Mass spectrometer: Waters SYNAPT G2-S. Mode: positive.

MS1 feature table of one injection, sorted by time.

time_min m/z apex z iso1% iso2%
6.79 151.076 8.8e3 - - -
6.79 277.141 7.3e3 - - -
6.79 295.152 6.2e3 - - -
6.79 415.193 6.0e3 - - -
6.79 289.179 5.0e3 - - -
6.79 326.233 4.6e3 - - -
6.79 189.164 4.4e3 - - -
6.79 231.138 4.1e3 - - -
6.79 318.172 4.0e3 - - -
6.87 338.233 7.1e4 - - -
6.87 357.279 2.5e4 - - -
6.87 591.313 1.4e4 - - -
6.87 533.272 9.0e3 - - -
6.87 355.263 8.2e3 1 34 -
6.87 391.136 6.1e3 - - -
6.93 358.259 1.7e6 1 18 -
6.93 485.235 2.8e4 - - -
6.93 403.136 2.3e4 1 19 -
6.93 567.205 2.1e4 - - -
6.93 321.167 1.6e4 - - -
6.93 229.126 1.1e4 - - -
6.93 453.174 9.2e3 - - -
6.93 351.179 8.1e3 - - -
6.93 369.151 7.9e3 - - -
6.93 169.104 4.5e3 - - -
6.93 487.231 4.2e3 - - -
7.01 209.118 1.2e5 - - -
7.01 316.248 3.3e4 - - -
7.01 251.128 1.2e4 - - -
7.01 261.110 1.0e4 - - -
7.01 399.326 7.3e3 - - -
7.01 318.209 4.5e3 - - -
7.07 328.249 6.8e5 - - -
7.07 489.246 2.4e5 - - -
7.07 255.211 2.3e5 - - -
7.07 441.209 2.3e4 - - -
7.07 340.248 1.4e4 - - -
7.07 199.149 1.4e4 - - -
7.07 215.180 1.4e4 - - -
7.07 437.214 1.2e4 1 25 -
7.07 145.102 8.6e3 - - -
7.07 173.133 7.4e3 - - -
7.07 147.117 5.3e3 - - -
7.07 165.092 4.9e3 - - -
7.07 185.133 4.5e3 - - -
7.07 213.164 4.4e3 - - -
7.07 265.179 4.3e3 - - -
7.15 511.250 6.0e3 - - -
7.15 344.189 4.4e3 - - -
7.21 405.152 1.4e6 1 18 -
7.21 365.160 5.1e5 - - -
7.21 161.133 4.0e5 1 11 -
7.21 414.300 2.6e5 1 26 -
7.21 421.125 9.9e4 - - -
7.21 119.086 2.1e4 - - -
7.21 301.143 1.9e4 - - -
7.21 384.274 1.6e4 - - -
7.21 207.138 1.4e4 - - -
7.21 339.268 1.2e4 1 28 -
7.21 201.128 9.7e3 - - -
7.21 211.062 9.6e3 - - -
7.21 105.071 7.6e3 - - -
7.21 203.143 7.3e3 - - -
7.21 319.154 7.0e3 - - -
7.21 117.071 4.9e3 - - -
7.21 361.096 3.9e3 - - -
7.21 439.090 3.8e3 - - -
7.21 436.082 3.7e3 - - -
7.27 555.309 1.0e5 - - -
7.27 513.267 4.9e4 1 28 -
7.27 373.274 1.2e4 - - -
7.27 443.225 8.5e3 - - -
7.27 382.259 5.0e3 - - -
7.35 342.264 2.3e4 1 20 -
7.35 357.279 9.6e3 - - -
7.49 416.316 6.8e4 1 26 -
7.49 288.290 1.8e4 1 18 -
7.49 437.214 1.2e4 - - -
7.49 419.204 3.8e3 - - -
7.55 368.279 1.4e4 - - -
7.63 493.277 3.9e3 1 25 -
7.63 449.251 3.6e3 - - -
7.69 251.128 9.5e3 - - -
7.96 316.321 9.1e4 - - -
8.10 337.235 5.4e3 - - -
8.15 337.105 8.8e3 - - -
8.29 332.331 1.1e4 1 25 -
8.29 359.240 7.0e3 - - -
8.48 139.989 7.2e3 - - -
8.56 289.154 4.9e3 - - -
8.68 365.136 5.9e4 1 20 -
8.75 395.240 5.4e3 - - -
8.75 269.209 4.7e3 - - -
8.75 100.957 3.9e3 - - -
8.81 335.126 2.3e4 - - -
8.81 361.235 1.4e4 - - -
8.81 351.100 1.4e4 1 19 -
8.81 219.175 4.0e3 - - -
8.89 301.142 5.2e4 - - -
9.09 228.233 4.7e3 - - -
9.14 331.225 7.3e3 - - -
9.14 313.214 4.3e3 - - -
9.14 376.255 4.1e3 1 16 -
9.22 363.250 4.4e3 - - -
9.42 341.267 7.7e4 1 19 -
9.42 385.292 6.9e4 - - -
9.42 429.319 6.8e4 - - -
9.42 297.240 6.1e4 1 16 -
9.42 473.345 2.3e4 - - -
9.42 357.240 7.2e3 - - -
9.42 311.126 4.0e3 1 13 -
9.56 144.102 5.1e3 1 10 -
9.62 311.256 6.1e4 1 17 -
9.62 355.282 2.1e4 1 17 -
9.62 170.097 7.7e3 - - -
9.62 327.230 4.8e3 - - -
9.70 399.308 1.4e4 1 23 -
9.70 443.335 1.2e4 - - -
9.70 487.361 6.2e3 - - -
9.70 337.235 3.7e3 - - -
9.75 369.261 4.0e3 - - -
9.83 325.271 1.9e4 - - -
9.97 413.323 1.8e4 - - -
9.97 457.349 1.6e4 - - -
9.97 369.297 1.4e4 1 21 -
9.97 217.105 4.1e3 - - -
10.09 173.079 4.3e3 1 10 -
10.30 229.141 4.1e3 - - -
10.44 338.285 3.9e3 1 28 -
10.55 413.266 1.6e4 1 26 -
10.55 429.240 1.6e4 1 29 -
10.77 610.183 1.1e4 1 60 47
10.77 632.112 3.7e3 - - -
11.29 701.407 5.1e3 - - -
12.68 557.094 1.8e4 1 46 -
12.68 536.165 9.5e3 1 50 -
13.14 124.087 2.2e4 1 8 -
13.22 103.956 9.2e3 - - -
13.22 102.128 5.7e3 - - -
13.22 144.983 5.0e3 - - -
13.22 105.954 4.0e3 - - -
13.28 165.114 4.6e3 - - -
13.34 230.141 7.1e3 - - -
13.34 194.118 3.6e3 - - -
13.42 139.988 2.0e5 - - -
13.48 122.965 3.7e3 - - -
13.56 184.885 5.6e3 1 17 -
13.61 141.959 8.4e3 - - -
13.69 113.964 2.3e4 - - -
13.75 137.988 2.2e4 1 6 -
13.75 126.972 6.0e3 1 10 -
13.81 218.928 4.9e3 - - -
13.81 142.967 3.8e3 - - -
13.88 190.934 8.7e3 - - -
13.88 112.957 4.1e3 - - -
13.88 117.935 4.1e3 - - -
13.88 130.967 3.6e3 1 7 -
13.94 158.962 4.2e3 - - -
